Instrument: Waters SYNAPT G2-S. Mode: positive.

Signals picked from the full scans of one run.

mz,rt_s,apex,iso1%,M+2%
373.121,714,2.2e3,22,-
123.092,714,1.5e3,-,-
179.064,714,1.2e3,-,-
135.004,714,6.9e2,-,-
421.232,714,6.7e2,-,-
504.845,714,4.1e2,-,-
509.095,714,4.1e2,-,-
134.097,714,3.5e2,-,-
834.753,714,3.4e2,-,-
135.092,714,3.4e2,-,-
256.264,714,2.9e2,-,-
804.658,714,2.5e2,-,-
127.087,714,2.3e2,-,-
685.199,714,2.3e2,-,-
201.074,717,1.2e3,-,-
485.302,717,1.0e3,46,-
469.328,717,9.2e2,35,-
425.133,717,8.2e2,-,-
174.083,717,7.5e2,-,-
389.094,717,4.6e2,-,-
533.221,717,4.4e2,-,-
172.153,717,3.8e2,-,-
329.158,717,3.3e2,-,-
399.248,717,3.3e2,-,-
299.185,717,2.6e2,-,-
220.111,722,5.9e2,-,-
305.158,722,4.8e2,-,-
134.072,722,4.7e2,-,-
289.069,722,4.6e2,-,-
642.819,722,4.2e2,-,-
489.193,722,4.2e2,-,-
614.809,722,3.9e2,-,-
200.238,722,3.4e2,-,-
120.082,722,3.2e2,-,-
231.099,722,2.7e2,-,-
102.128,722,2.6e2,-,-
125.083,726,2.6e3,-,-
273.095,726,1.7e3,18,-
233.079,726,1.0e3,-,-
216.129,726,6.5e2,-,-
666.828,726,4.8e2,-,-
677.454,726,4.7e2,-,-
136.088,726,4.6e2,-,-
792.773,726,4.3e2,-,-
167.079,726,3.7e2,-,-
375.119,726,3.5e2,-,-
137.072,726,3.3e2,-,-
257.101,726,3.3e2,-,-
309.207,726,3.3e2,-,-
313.212,726,3.0e2,-,-
388.394,726,3.0e2,-,-
218.919,726,2.4e2,-,-
230.248,730,1.3e3,-,-
355.153,730,5.1e2,-,-
371.126,730,4.8e2,-,-
166.110,730,3.7e2,-,-
377.179,730,3.4e2,-,-
189.052,730,3.2e2,-,-
114.893,730,3.1e2,-,-
268.852,730,2.9e2,-,-
240.004,730,2.6e2,-,-
301.163,734,1.0e3,-,-
292.073,734,3.8e2,-,-
776.794,734,3.5e2,-,-
413.322,734,2.9e2,-,-
380.902,734,2.9e2,-,-
299.110,734,2.7e2,-,-
245.100,739,1.4e3,-,-
187.095,739,5.9e2,-,-
164.119,739,5.7e2,-,-
136.022,739,5.3e2,-,-
192.139,739,3.7e2,-,-
152.083,739,3.5e2,-,-
638.214,742,1.7e3,-,-
354.285,742,9.8e2,-,-
381.110,742,9.3e2,-,-
733.555,742,4.4e2,-,-
577.246,742,3.7e2,-,-
302.079,742,3.5e2,-,-
353.079,742,2.9e2,-,-
350.264,742,2.9e2,-,-
126.079,746,3.4e2,-,-
488.873,746,3.3e2,-,-
165.139,746,3.2e2,-,-
337.231,746,2.8e2,-,-
437.205,746,2.6e2,-,-
175.087,746,2.4e2,-,-
213.111,750,1.6e3,-,-
122.097,750,1.6e3,-,-
110.072,750,9.2e2,-,-
553.384,750,7.6e2,-,-
421.147,750,5.2e2,-,-
373.223,750,5.1e2,-,-
817.660,750,3.4e2,-,-
114.092,750,3.1e2,-,-
269.209,750,2.3e2,-,-
103.076,754,5.8e2,-,-
229.069,754,5.1e2,-,-
313.162,754,5.0e2,-,-
458.272,754,4.6e2,-,-
376.217,754,4.3e2,-,-
161.108,754,4.0e2,-,-
231.099,754,3.8e2,-,-
327.381,754,3.8e2,-,-
155.155,754,3.5e2,-,-
327.251,754,3.5e2,-,-
177.139,754,2.3e2,-,-
421.322,754,1.9e2,-,-
271.188,759,1.0e3,-,-
125.091,759,1.0e3,-,-
150.103,759,8.1e2,-,-
313.235,759,5.7e2,-,-
153.115,759,5.5e2,-,-
818.669,759,5.3e2,-,-
326.884,759,4.6e2,-,-
274.172,759,4.3e2,-,-
150.092,759,3.2e2,-,-
336.130,759,3.0e2,-,-
299.148,759,3.0e2,-,-
190.134,759,2.8e2,-,-
203.130,759,2.4e2,-,-
149.071,759,2.2e2,-,-
611.188,762,9.2e2,-,-
789.602,762,4.9e2,-,-
157.084,762,4.6e2,-,-
733.540,762,4.5e2,-,-
178.160,762,4.5e2,-,-
192.175,762,3.1e2,-,-
261.147,762,3.0e2,-,-
138.103,767,1.3e3,-,-
175.133,767,7.1e2,-,-
150.129,767,5.4e2,-,-
373.219,767,4.9e2,-,-
393.295,767,4.5e2,-,-
280.097,767,3.7e2,-,-
166.135,767,3.5e2,-,-
174.104,767,3.4e2,-,-
272.155,767,3.3e2,-,-
284.332,767,2.8e2,-,-
165.049,767,2.4e2,-,-
125.108,770,1.6e3,-,-
361.147,770,1.4e3,-,-
712.233,770,7.7e2,-,-
139.915,770,6.7e2,-,-
178.135,770,4.4e2,-,-
156.081,770,3.9e2,-,-
353.210,770,3.8e2,-,-
719.532,770,3.7e2,-,-
163.123,770,3.4e2,-,-
181.096,770,3.3e2,-,-
465.175,770,2.7e2,-,-
443.333,770,2.3e2,-,-
257.136,774,1.6e3,-,-
385.293,774,7.3e2,-,-
705.509,774,5.3e2,-,-
430.244,774,4.2e2,-,-
220.113,774,4.2e2,-,-
164.108,774,3.7e2,-,-
337.236,774,3.7e2,-,-
409.271,774,2.2e2,-,-
279.094,779,1.7e3,-,-
137.108,779,1.2e3,-,-
333.095,779,8.2e2,-,-
285.204,779,7.0e2,-,-
152.120,779,5.0e2,-,-
167.119,779,3.6e2,-,-
376.260,779,2.8e2,-,-
194.131,782,4.4e2,-,-
123.941,787,7.6e2,-,-
112.897,787,6.5e2,-,-
447.892,787,5.8e2,-,-
293.171,787,4.9e2,-,-
279.193,787,4.0e2,-,-
386.842,787,3.7e2,-,-
241.177,787,3.4e2,-,-
483.179,790,2.7e3,-,-
232.897,790,1.6e3,-,-
761.566,790,1.3e3,-,-
352.898,790,1.2e3,-,-
368.871,790,1.2e3,-,-
248.871,790,1.0e3,-,-
656.792,790,8.2e2,-,-
259.915,790,8.2e2,-,-
452.832,790,7.5e2,-,-
190.912,790,7.1e2,-,-
243.941,790,6.6e2,-,-
520.820,790,6.2e2,-,-
370.868,790,5.8e2,-,-
114.894,790,5.6e2,-,-
343.173,790,5.6e2,-,-
250.868,790,5.5e2,-,-
107.968,790,5.3e2,-,-
415.152,790,5.3e2,-,-
107.061,790,4.9e2,-,-
216.838,790,3.9e2,-,-
221.163,790,3.8e2,-,-
352.100,790,3.4e2,-,-
275.892,790,3.3e2,-,-
194.118,795,2.4e3,-,-
174.939,795,2.2e3,-,-
598.835,795,2.1e3,-,-
105.955,795,1.9e3,-,-
144.983,795,1.9e3,-,-
818.771,795,1.6e3,-,-
165.114,795,1.6e3,-,-
274.874,795,1.4e3,-,-
148.088,795,1.3e3,-,-
478.834,795,1.3e3,-,-
436.859,795,1.2e3,-,-
792.770,795,1.2e3,-,-
410.849,795,1.2e3,-,-
100.113,795,1.1e3,-,-
216.923,795,1.1e3,-,-
146.981,795,1.1e3,-,-
244.924,795,1.1e3,-,-
463.875,795,9.8e2,-,-
724.781,795,8.3e2,-,-
395.889,795,7.8e2,-,-
387.135,795,7.7e2,-,-
231.122,795,7.5e2,-,-
384.848,795,7.5e2,-,-
546.823,795,7.0e2,-,-
788.589,795,6.3e2,-,-
479.849,795,6.2e2,-,-
108.082,795,6.2e2,-,-
218.921,795,5.8e2,-,-
740.756,795,5.6e2,-,-
438.856,795,5.4e2,-,-
178.123,795,5.4e2,-,-
588.807,795,4.9e2,-,-
227.125,795,4.9e2,-,-
846.700,795,4.9e2,-,-
124.923,795,4.7e2,-,-
803.653,795,4.5e2,-,-
327.903,795,4.2e2,-,-
249.049,795,4.1e2,-,-
815.705,795,3.4e2,-,-
181.110,795,3.0e2,-,-
808.744,795,2.9e2,-,-
621.273,795,2.8e2,-,-
140.069,799,2.0e3,-,-
371.163,799,1.7e3,23,-
156.043,799,1.5e3,-,-
144.082,799,8.3e2,-,-
185.119,799,3.9e2,-,-
295.168,799,3.9e2,-,-
144.993,807,1.9e3,-,-
130.959,807,1.3e3,-,-
133.064,807,8.9e2,-,-
121.959,807,4.6e2,-,-
101.987,807,3.3e2,-,-
197.917,810,1.8e3,-,-
122.965,810,1.5e3,-,-
109.970,810,1.5e3,-,-
213.890,810,1.3e3,-,-
115.980,810,5.4e2,-,-
154.991,810,2.0e2,-,-
238.885,815,4.1e2,-,-
230.890,819,1.4e3,-,-
111.969,819,1.2e3,-,-
114.964,819,6.7e2,-,-
160.965,819,5.7e2,-,-
139.964,819,4.4e2,-,-
226.910,819,2.5e2,-,-
215.906,819,2.3e2,-,-
331.843,819,2.1e2,-,-
145.931,823,6.8e2,-,-
127.980,823,4.3e2,-,-
260.888,823,3.6e2,-,-
297.835,823,2.7e2,-,-
142.967,827,2.0e3,-,-
303.884,827,7.0e2,-,-
138.960,827,6.2e2,-,-
217.860,827,6.1e2,-,-
295.837,827,4.6e2,-,-
347.817,827,4.5e2,-,-
151.946,827,3.4e2,-,-
112.979,827,3.1e2,-,-
260.864,827,3.0e2,-,-
179.992,827,2.7e2,-,-
193.131,827,2.5e2,-,-
115.940,827,2.3e2,-,-
409.766,827,2.3e2,-,-
196.885,827,1.9e2,-,-
114.972,830,2.1e3,-,-
262.858,830,1.9e3,-,-
131.951,830,1.4e3,-,-
201.888,830,1.2e3,-,-
219.898,830,6.8e2,-,-
258.887,830,6.4e2,-,-
219.930,830,5.3e2,-,-
155.959,830,4.4e2,-,-
412.764,830,4.3e2,-,-
246.863,830,4.3e2,-,-
263.873,830,4.1e2,-,-
206.949,830,3.7e2,-,-
207.945,830,3.6e2,-,-
136.464,830,3.5e2,-,-
329.849,830,3.4e2,-,-
149.959,830,3.4e2,-,-
183.957,830,3.3e2,-,-
162.938,830,3.3e2,-,-
173.870,830,3.0e2,-,-
293.856,830,3.0e2,-,-
124.977,830,2.7e2,-,-
277.892,830,2.2e2,-,-
202.427,830,2.0e2,-,-
172.978,835,1.4e3,-,-
275.889,835,1.2e3,-,-
411.755,835,1.0e3,-,-
234.863,835,1.0e3,-,-
263.867,835,8.2e2,-,-
276.883,835,8.1e2,-,-
218.868,835,7.9e2,-,-
308.862,835,5.0e2,-,-
263.906,835,4.9e2,-,-
248.901,835,4.3e2,-,-
185.894,835,4.2e2,-,-
216.934,835,3.9e2,-,-
231.890,835,3.9e2,-,-
187.407,835,3.4e2,-,-
271.911,835,3.2e2,-,-
234.942,835,2.9e2,-,-
157.962,835,2.5e2,-,-
201.925,835,2.4e2,-,-
373.817,835,2.2e2,-,-
284.928,835,1.7e2,-,-
265.119,835,1.5e2,-,-
196.412,838,6.6e2,-,-
135.993,838,6.2e2,-,-
192.922,838,6.1e2,-,-
240.391,838,5.4e2,43,-
408.854,838,4.7e2,-,-
280.869,838,3.7e2,-,-
189.944,838,3.6e2,-,-
217.894,838,3.5e2,-,-
231.960,838,3.4e2,-,-
392.810,838,2.9e2,-,-
242.893,838,2.8e2,-,-
129.982,838,2.6e2,-,-
240.888,838,2.2e2,-,-
140.973,838,1.8e2,-,-
281.861,838,1.8e2,-,-
191.932,843,1.4e3,-,-
210.409,843,3.1e2,-,-
312.840,843,2.7e2,-,-
185.891,843,2.7e2,-,-
211.935,843,2.3e2,-,-
379.788,843,2.2e2,-,-
417.872,843,1.8e2,-,-
348.889,846,5.9e2,-,-
251.910,846,4.6e2,-,-
445.805,846,4.6e2,-,-
168.918,846,3.8e2,-,-
325.868,846,3.7e2,-,-
252.897,846,3.2e2,-,-
289.915,846,2.4e2,-,-
116.928,846,2.3e2,-,-
177.968,846,2.2e2,-,-
226.393,851,3.2e2,-,-
307.942,851,2.1e2,-,-
183.919,851,1.5e2,-,-
411.760,854,7.4e2,-,-
305.863,854,3.0e2,-,-
301.848,854,2.2e2,-,-
210.940,858,6.7e2,-,-
296.904,858,3.7e2,-,-
192.913,858,2.6e2,-,-
251.903,862,7.2e2,-,-
335.858,862,3.4e2,-,-
229.881,862,2.7e2,-,-
343.809,862,2.2e2,-,-
402.801,862,1.6e2,-,-
359.828,866,2.1e2,-,-
315.841,866,1.7e2,-,-
261.918,870,2.6e2,-,-
331.829,870,1.8e2,-,-
234.945,870,1.5e2,-,-
315.880,870,1.4e2,-,-
326.869,874,2.7e2,-,-
390.816,879,1.6e2,-,-
